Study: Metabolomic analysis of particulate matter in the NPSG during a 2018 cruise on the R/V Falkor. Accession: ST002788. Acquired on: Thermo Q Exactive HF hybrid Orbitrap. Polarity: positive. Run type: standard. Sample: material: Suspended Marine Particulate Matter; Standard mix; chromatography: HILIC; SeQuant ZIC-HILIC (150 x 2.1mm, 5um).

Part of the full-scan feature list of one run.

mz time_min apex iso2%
290.269 8.44 5.4e4 -
122.969 8.46 9.2e4 -
152.074 8.46 7.1e4 -
114.956 8.47 6.7e4 -
352.980 8.47 5.7e4 -
501.914 8.47 5.5e4 -
280.139 8.47 4.5e4 -
132.066 8.47 4.3e4 -
142.002 8.49 1.4e5 -
314.997 8.49 1.3e5 -
396.970 8.49 9.5e4 -
193.002 8.49 6.9e4 -
182.094 8.49 6.3e4 -
308.990 8.49 5.4e4 -
226.021 8.50 1.5e5 -
314.002 8.50 1.4e5 -
271.008 8.50 9.1e4 -
270.012 8.50 7.0e4 -
246.134 8.50 6.6e4 -
242.223 8.50 6.4e4 -
396.037 8.50 5.3e4 -
297.170 8.50 4.5e4 -
311.185 8.50 4.4e4 -
190.956 8.50 4.2e4 -
216.005 8.52 6.5e4 -
366.212 8.52 5.8e4 -
151.123 8.52 5.5e4 -
239.985 8.52 5.2e4 -
156.983 8.52 4.9e4 -
224.037 8.52 4.8e4 -
142.123 8.52 4.7e4 -
310.186 8.52 4.5e4 -
197.995 8.52 4.3e4 -
127.050 8.52 4.3e4 -
278.212 8.52 4.1e4 -
176.092 8.53 1.3e5 -
207.102 8.53 5.5e4 -
149.082 8.53 5.0e4 -
238.988 8.53 4.8e4 -
275.149 8.53 4.5e4 -
